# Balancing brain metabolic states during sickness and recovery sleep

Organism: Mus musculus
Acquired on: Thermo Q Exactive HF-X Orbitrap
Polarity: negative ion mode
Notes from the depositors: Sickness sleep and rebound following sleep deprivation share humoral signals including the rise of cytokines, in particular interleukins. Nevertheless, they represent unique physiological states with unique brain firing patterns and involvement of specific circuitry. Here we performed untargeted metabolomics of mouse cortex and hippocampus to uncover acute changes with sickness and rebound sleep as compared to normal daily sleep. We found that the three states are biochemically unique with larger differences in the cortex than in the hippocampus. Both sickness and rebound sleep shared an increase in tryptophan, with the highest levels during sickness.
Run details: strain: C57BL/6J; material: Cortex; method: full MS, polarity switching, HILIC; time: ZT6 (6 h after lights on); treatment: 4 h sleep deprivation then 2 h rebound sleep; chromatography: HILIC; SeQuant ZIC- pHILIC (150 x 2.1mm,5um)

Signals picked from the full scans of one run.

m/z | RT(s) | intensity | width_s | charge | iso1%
126.0307 | 649 | 4.5e5 | 93 | - | -
156.9623 | 650 | 3.2e6 | 3 | - | -
156.9491 | 650 | 3.0e6 | 16 | - | -
350.9322 | 650 | 2.8e6 | 9 | - | -
156.9410 | 650 | 1.9e6 | 11 | - | -
201.4123 | 650 | 1.1e6 | 9 | - | -
95.9799 | 651 | 4.5e6 | 18 | - | -
790.8316 | 651 | 2.9e6 | 26 | - | -
185.9413 | 651 | 2.4e6 | 10 | - | -
350.9037 | 651 | 1.6e6 | 10 | - | -
205.9385 | 651 | 1.4e6 | 9 | - | -
407.8378 | 651 | 1.1e6 | 11 | - | -
76.9795 | 651 | 8.9e5 | 11 | - | -
155.9383 | 651 | 8.1e5 | 11 | - | -
724.8182 | 651 | 6.9e5 | 16 | - | -
351.0402 | 651 | 5.6e5 | 4 | - | -
116.0796 | 651 | 5.3e5 | 48 | - | -
106.9645 | 652 | 3.5e6 | 8 | - | -
80.9632 | 652 | 9.5e5 | 10 | - | -
248.8867 | 652 | 8.7e5 | 17 | - | -
87.7311 | 653 | 4.8e6 | 14 | - | -
87.7320 | 653 | 3.6e6 | 14 | - | -
173.9489 | 653 | 3.6e6 | 14 | - | -
138.9354 | 653 | 2.4e6 | 17 | - | -
174.2845 | 653 | 2.3e6 | 14 | - | -
175.6324 | 653 | 2.2e6 | 17 | - | -
196.9148 | 653 | 1.5e6 | 9 | - | -
131.7239 | 653 | 6.6e5 | 17 | - | -
583.8023 | 653 | 6.2e5 | 6 | - | -
94.0378 | 653 | 4.3e5 | 13 | - | -
403.8319 | 653 | 4.2e5 | 7 | - | -
879.3147 | 653 | 4.0e5 | 32 | 2 | 145
174.9495 | 655 | 4.3e6 | 9 | - | -
87.4762 | 655 | 3.5e6 | 13 | - | -
548.8540 | 655 | 3.3e6 | 13 | 1 | 14
174.9145 | 655 | 2.3e6 | 13 | - | -
174.9700 | 655 | 2.2e6 | 16 | - | -
156.9511 | 655 | 1.7e6 | 18 | - | -
112.9854 | 655 | 9.7e5 | 12 | - | -
131.7224 | 655 | 8.4e5 | 13 | - | -
406.8400 | 655 | 7.3e5 | 16 | - | -
967.2964 | 655 | 5.6e5 | 10 | - | -
174.9732 | 656 | 4.1e6 | 10 | - | -
878.8136 | 656 | 3.7e6 | 37 | 1 | 16
350.9334 | 656 | 2.9e6 | 13 | - | -
174.9431 | 656 | 2.5e6 | 17 | - | -
249.8846 | 656 | 9.8e5 | 20 | - | -
156.9350 | 656 | 7.9e5 | 17 | - | -
305.0684 | 656 | 7.2e5 | 8 | - | -
78.9535 | 656 | 6.4e5 | 7 | - | -
78.9649 | 656 | 5.5e5 | 13 | - | -
156.9498 | 657 | 3.3e6 | 20 | - | -
174.9635 | 657 | 3.1e6 | 9 | - | -
174.9652 | 657 | 2.4e6 | 17 | - | -
156.9533 | 657 | 7.1e5 | 14 | - | -
156.9100 | 657 | 5.7e5 | 17 | - | -
174.9669 | 658 | 2.0e6 | 9 | - | -
186.9354 | 659 | 4.5e6 | 16 | - | -
182.9639 | 659 | 7.7e5 | 124 | - | -
158.1265 | 659 | 6.5e5 | 102 | - | -
135.9449 | 659 | 4.9e5 | 12 | - | -
86.9598 | 659 | 4.3e5 | 18 | - | -
550.8423 | 660 | 1.2e6 | 20 | - | -
143.1076 | 661 | 3.4e6 | 48 | - | -
93.0012 | 661 | 7.9e5 | 13 | - | -
374.8875 | 661 | 5.6e5 | 7 | - | -
386.8576 | 661 | 4.7e5 | 12 | - | -
286.8966 | 662 | 6.0e5 | 14 | - | -
115.0033 | 662 | 3.5e5 | 12 | - | -
174.9392 | 664 | 4.5e6 | 18 | - | -
88.9879 | 664 | 1.5e6 | 8 | - | -
116.0797 | 664 | 5.2e5 | 8 | - | -
261.0726 | 664 | 3.6e5 | 8 | - | -
306.0763 | 664 | 3.1e5 | 15 | - | -
87.0450 | 665 | 3.2e6 | 32 | - | -
85.0294 | 665 | 9.3e5 | 8 | - | -
403.8318 | 665 | 4.1e5 | 22 | - | -
101.0606 | 666 | 4.4e6 | 21 | - | -
173.0092 | 666 | 3.6e6 | 9 | - | -
129.0192 | 666 | 1.6e6 | 10 | - | -
174.9157 | 666 | 7.6e5 | 11 | - | -
174.9346 | 666 | 7.1e5 | 4 | - | -
143.0712 | 666 | 4.8e5 | 10 | - | -
314.9344 | 666 | 4.4e5 | 9 | - | -
966.7959 | 667 | 1.9e6 | 46 | - | -
151.0399 | 667 | 8.5e5 | 231 | - | -
207.1025 | 667 | 5.1e5 | 33 | - | -
111.0086 | 667 | 3.5e5 | 9 | - | -
244.9080 | 667 | 3.3e5 | 30 | - | -
234.9356 | 668 | 7.3e5 | 17 | - | -
156.9819 | 668 | 3.0e5 | 25 | - | -
174.9762 | 669 | 4.2e6 | 12 | - | -
342.9388 | 669 | 1.9e6 | 10 | - | -
166.9748 | 669 | 7.0e5 | 8 | - | -
264.9424 | 669 | 4.3e5 | 7 | - | -
107.9633 | 669 | 3.8e5 | 3 | - | -
967.2970 | 670 | 3.7e5 | 16 | - | -
96.9695 | 671 | 3.9e6 | 8 | - | -
219.1752 | 671 | 3.6e6 | 35 | - | -
68.2319 | 671 | 4.4e5 | 17 | - | -
